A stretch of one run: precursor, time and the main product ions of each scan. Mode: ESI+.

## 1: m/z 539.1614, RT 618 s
#m/z Intensität
176.970 33
239.238 100
257.249 43
313.276 44
461.183 38
487.200 29
489.178 47
489.214 44
491.157 33
491.194 56
493.173 33
503.195 49
503.230 45
505.173 52
505.210 86
505.246 42
507.189 66
507.225 51
519.225 39
521.205 77
521.241 55
523.184 55
523.220 68
523.257 39
525.199 38
537.200 34
537.236 37

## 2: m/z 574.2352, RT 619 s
#m/z Intensität
176.970 3
239.238 4
313.276 44
314.279 6
331.286 100
332.290 19
507.188 3
537.200 4
539.216 4
539.292 23
540.295 9
555.210 4
557.303 4
557.393 3
559.222 3

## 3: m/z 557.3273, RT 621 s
#m/z Intensität
239.238 3
313.276 100
314.279 17
331.286 27
332.290 5
411.168 5
425.183 3
523.221 4
539.291 8

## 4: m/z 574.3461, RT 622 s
#m/z Intensität
176.970 3
313.276 45
314.279 8
331.286 100
332.290 19
537.236 4
539.216 4
539.292 23
540.295 5
555.210 4
557.242 4
557.302 3
557.393 4

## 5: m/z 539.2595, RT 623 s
#m/z Intensität
191.002 27
239.238 100
257.249 42
313.276 51
473.183 26
489.178 43
489.215 25
491.157 26
491.193 32
503.195 38
503.230 43
505.174 38
505.210 65
505.245 25
507.189 52
507.225 34
519.189 23
521.169 26
521.205 65
521.241 49
523.184 48
523.220 49
523.256 32
525.199 29
525.235 25
537.199 30
537.236 22
539.254 26

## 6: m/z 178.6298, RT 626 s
#m/z Intensität
163.113 100
167.071 36
176.970 44

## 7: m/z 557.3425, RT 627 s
#m/z Intensität
239.238 3
313.276 100
314.279 20
331.286 26
332.290 5
539.291 8

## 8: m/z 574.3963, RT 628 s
#m/z Intensität
313.276 43
314.279 17
331.286 100
332.290 21
539.291 22
540.295 6
557.303 3

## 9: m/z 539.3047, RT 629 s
#m/z Intensität
191.002 23
239.238 100
257.249 38
313.276 56
331.286 46
461.183 19
473.183 22
487.199 23
489.179 30
489.215 20
491.158 25
491.194 29
503.194 34
503.231 25
505.173 34
505.209 43
505.246 37
507.189 36
507.225 28
521.168 19
521.204 41
521.241 29
523.183 28
523.220 46
523.257 20
525.200 18
525.237 23
537.200 21

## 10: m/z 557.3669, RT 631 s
#m/z Intensität
239.238 3
313.276 100
314.279 20
331.286 28
332.290 6
539.292 9
555.412 6

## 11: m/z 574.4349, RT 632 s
#m/z Intensität
313.276 47
314.279 16
331.286 100
332.290 21
539.292 24
540.295 7
557.302 5

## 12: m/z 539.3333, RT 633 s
#m/z Intensität
180.099 17
191.002 21
239.238 100
257.249 54
265.039 19
313.276 55
473.183 18
487.199 23
489.179 29
489.214 22
491.158 17
491.194 23
493.175 18
493.211 21
503.194 23
503.230 34
505.173 19
505.210 44
505.246 25
507.189 40
507.225 34
521.205 43
521.241 27
523.184 30
523.220 32
523.257 16
525.200 28
525.236 17

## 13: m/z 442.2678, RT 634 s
#m/z Intensität
175.134 52
233.176 32
251.187 11
363.146 8
365.162 7
375.146 7
377.125 6
377.162 9
391.141 10
391.177 12
393.157 15
395.136 13
395.172 12
405.157 11
405.193 12
407.136 6
407.172 18
407.209 11
409.152 19
409.188 18
423.168 17
423.204 10
425.147 10
425.183 22
425.313 100
426.317 24
427.162 14
427.199 14

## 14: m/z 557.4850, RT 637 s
#m/z Intensität
237.114 4
239.238 3
313.276 100
314.279 20
331.286 25
332.290 6
539.292 7

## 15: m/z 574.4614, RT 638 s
#m/z Intensität
237.114 5
313.276 75
314.279 8
331.286 100
332.290 21
539.292 26
540.295 7
557.302 4

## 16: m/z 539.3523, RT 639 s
#m/z Intensität
176.970 9
180.099 12
191.002 12
239.238 67
240.242 12
257.249 32
265.039 15
313.276 100
355.286 9
473.183 10
487.198 9
489.178 9
489.214 9
491.194 12
503.195 13
503.230 16
505.173 11
505.210 22
505.246 12
507.189 19
507.225 17
521.205 15
521.241 15
523.184 11
523.221 24
523.256 13
525.200 9
525.236 11

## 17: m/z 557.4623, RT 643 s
#m/z Intensität
239.238 3
313.276 100
314.279 20
331.286 27
332.290 5
539.292 7

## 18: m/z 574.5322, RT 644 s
#m/z Intensität
313.276 45
314.279 8
331.286 100
332.290 19
539.292 23
540.295 7
557.302 4

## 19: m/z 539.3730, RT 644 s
#m/z Intensität
180.099 7
191.002 8
239.238 40
240.242 7
257.249 15
265.039 5
313.276 20
314.279 9
331.286 100
355.286 5
473.184 5
487.199 5
489.178 5
489.215 6
491.194 6
503.193 6
503.230 7
505.210 10
505.246 6
507.189 6
507.225 7
521.205 9
521.241 7
523.185 5
523.220 10
523.257 5
525.200 6
537.417 5

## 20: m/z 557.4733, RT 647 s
#m/z Intensität
239.238 3
289.295 89
313.276 100
314.279 20
331.286 27
332.290 5
539.292 8

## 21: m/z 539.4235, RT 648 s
#m/z Intensität
239.238 10
257.249 4
289.295 100
313.276 31

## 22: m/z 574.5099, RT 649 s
#m/z Intensität
289.295 5
313.276 47
314.279 9
331.286 100
332.290 22
539.292 24
540.295 7
557.302 4

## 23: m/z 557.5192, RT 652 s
#m/z Intensität
288.292 100
289.295 27
313.276 17
314.279 3
331.286 4

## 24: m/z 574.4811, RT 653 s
#m/z Intensität
289.295 100
313.276 26
314.279 10
331.286 55
332.290 12
539.292 13
540.295 4

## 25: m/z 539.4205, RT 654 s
#m/z Intensität
180.099 16
191.002 15
239.238 100
240.242 15
257.249 39
313.276 47
314.279 34
355.286 12
489.178 13
489.215 15
491.193 16
493.174 13
493.209 13
503.195 14
503.231 15
505.173 12
505.210 26
505.246 15
507.189 21
507.225 24
507.262 12
521.204 30
521.241 24
523.185 12
523.221 29
523.256 15
525.199 15
525.236 15

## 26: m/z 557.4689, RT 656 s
#m/z Intensität
239.238 3
313.276 100
314.279 20
331.286 26
332.290 5
539.292 11

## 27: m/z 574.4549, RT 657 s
#m/z Intensität
313.276 44
314.279 14
331.286 100
332.290 21
539.292 24
540.295 6
557.302 4

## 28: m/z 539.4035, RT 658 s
#m/z Intensität
180.099 5
191.002 6
239.238 28
240.242 5
257.249 15
313.276 16
314.279 16
331.286 100
489.179 5
489.214 6
491.194 6
493.173 5
503.194 5
503.230 8
505.174 5
505.210 12
505.246 9
507.189 6
507.225 9
507.262 5
521.205 9
521.241 10
523.220 13
523.257 7
525.200 5
525.236 7
537.199 5
537.400 5

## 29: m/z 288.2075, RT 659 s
#m/z Intensität
160.977 51
162.975 40
171.103 29
176.970 9
186.993 9
188.990 13
195.103 10
209.119 8
213.113 9
222.970 28
223.134 13
224.967 77
226.964 9
231.139 9
239.239 12
241.109 50
241.145 9
255.161 10
268.265 100
269.268 21
286.276 33

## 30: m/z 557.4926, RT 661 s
#m/z Intensität
239.238 3
313.276 100
314.279 20
331.286 26
332.290 4
539.292 8

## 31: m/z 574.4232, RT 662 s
#m/z Intensität
313.276 52
314.279 9
331.286 100
332.290 22
539.292 25
540.295 7
557.302 4

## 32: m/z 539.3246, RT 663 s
#m/z Intensität
176.970 13
191.002 13
239.238 62
240.242 14
257.249 29
265.039 16
313.276 100
475.199 14
489.179 15
489.215 21
491.194 17
491.230 13
493.209 16
503.194 13
503.231 27
503.267 13
505.173 13
505.210 27
505.246 25
507.189 25
507.225 27
521.205 20
521.241 31
523.185 12
523.221 35
523.257 23
525.237 17
537.235 13

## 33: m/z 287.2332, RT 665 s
#m/z Intensität
176.970 74
189.129 94
207.139 100
235.134 93

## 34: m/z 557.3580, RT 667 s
#m/z Intensität
313.276 100
314.279 20
331.286 27
332.290 6
343.298 23
539.292 8

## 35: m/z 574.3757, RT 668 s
#m/z Intensität
313.276 48
314.279 7
331.286 100
332.290 23
343.298 14
523.220 4
537.236 3
539.292 24
540.295 7
557.303 4
572.398 12

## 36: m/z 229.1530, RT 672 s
#m/z Intensität
151.113 33
158.162 10
161.097 16
179.108 100
180.111 10
197.118 5
211.134 14
215.129 8

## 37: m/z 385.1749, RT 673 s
#m/z Intensität
151.113 5
179.108 22
268.265 100
269.268 18
317.326 5
335.151 4
337.130 3
367.177 5

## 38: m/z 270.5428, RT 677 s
#m/z Intensität
149.133 53
158.161 92
173.134 89
175.113 45
176.970 46
177.128 58
181.087 49
183.103 100
189.165 48
191.108 47
191.144 53
193.123 45
195.103 49
195.139 46
205.124 48
211.134 58
217.160 62
223.134 46
237.113 57
259.156 49

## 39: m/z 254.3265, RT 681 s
#m/z Intensität
198.082 100
199.085 9
200.078 4

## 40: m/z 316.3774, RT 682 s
#m/z Intensität
155.108 4
158.162 7
182.051 7
198.082 11
199.079 25
199.081 8
200.089 3
221.155 3
231.139 4
233.119 13
238.114 3
249.150 11
255.142 39
255.148 9
255.151 9
256.141 100
263.166 5
265.145 11
267.161 8
281.176 4

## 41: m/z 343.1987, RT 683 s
#m/z Intensität
158.161 7
176.075 22
176.970 6
194.086 8
198.082 9
240.234 10
243.101 8
249.150 9
253.106 6
255.148 7
265.145 15
267.124 7
293.140 6
295.119 6
295.156 6
298.203 12
316.323 100
317.326 19
325.167 5
327.161 6
328.196 15

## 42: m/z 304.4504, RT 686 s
#m/z Intensität
152.151 11
157.123 8
176.970 4
185.118 4
197.118 53
212.239 35
213.242 5
215.129 10
223.134 5
223.171 5
229.124 4
229.145 100
231.139 4
237.150 8
245.155 4
247.134 4
255.161 10
285.135 5
287.151 4

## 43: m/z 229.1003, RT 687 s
#m/z Intensität
151.113 44
152.116 4
161.097 27
162.100 4
169.087 11
169.123 39
170.127 4
176.970 3
179.108 41
180.111 5
197.118 43
198.122 7
211.134 5
212.238 5
215.129 100
216.132 11

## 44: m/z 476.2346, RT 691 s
#m/z Intensität
211.134 100
225.150 61
229.145 38
238.181 33
253.181 33
267.161 31
269.140 41
281.177 54
321.172 32
353.198 40
384.204 44
394.225 30
407.172 43
411.168 35
416.231 30
425.183 57
429.194 38
439.199 34
441.230 33
443.209 42
444.225 29
457.210 29
457.224 43
459.204 50
459.241 47
461.183 41
461.219 74
461.256 43

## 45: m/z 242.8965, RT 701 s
#m/z Intensität
151.076 3
163.113 16
164.116 3
165.128 24
175.113 25
176.116 3
189.113 4
191.108 4
193.123 100
194.127 13
209.118 4
211.134 23
214.091 4
225.150 10
229.145 14

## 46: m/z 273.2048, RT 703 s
#m/z Intensität
158.155 49
163.113 32
164.116 5
191.108 12
195.139 13
209.118 23
210.122 4
225.150 6
241.145 5
271.190 100

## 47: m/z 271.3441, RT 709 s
#m/z Intensität
161.133 4
163.113 30
167.108 9
173.097 5
175.149 7
176.970 3
179.108 3
181.123 8
191.108 35
192.111 3
195.139 6
197.155 4
207.139 6
209.118 100
210.122 9
225.150 12
227.129 90
228.132 7
241.145 9
247.134 7

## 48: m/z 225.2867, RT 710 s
#m/z Intensität
149.097 9
151.113 7
153.092 11
161.134 7
163.113 7
163.149 26
165.092 4
165.128 12
167.108 8
173.134 12
175.113 12
176.970 4
179.144 6
180.176 100
181.160 10
181.179 17
190.160 5
193.123 24
197.155 7
207.139 9
208.171 25
209.118 21
223.132 5

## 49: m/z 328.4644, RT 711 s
#m/z Intensität
158.119 100
159.122 10
164.125 10
176.129 53
177.133 4
226.182 8
235.171 3
259.211 3
263.166 4
265.145 3
281.176 6
310.240 67
311.243 14

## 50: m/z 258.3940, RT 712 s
#m/z Intensität
163.149 3
173.134 4
180.176 11
181.160 3
193.123 3
208.171 21
226.182 100
227.185 15

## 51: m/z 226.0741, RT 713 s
#m/z Intensität
151.113 4
159.122 6
163.149 26
164.152 4
165.128 11
173.134 13
175.113 12
177.092 4
179.144 3
180.176 100
181.160 15
181.179 18
190.160 7
191.144 5
193.123 23
195.103 4
198.186 3
207.139 3
208.171 27
209.174 7

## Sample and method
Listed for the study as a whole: Synechococcus, environmental samples
Mass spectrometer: solariX
Preparation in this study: Solid-phase extraction of DOM (PPL), LC-MS/MS in positive mode on a solariX instrument.
Sample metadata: method: positive mode MS2, solariX; material: marine dissolved organic matter extract
Dataset: DOM Interlab-LCMS 2021- Lab 023
Keywords: DOM, Interlab Study
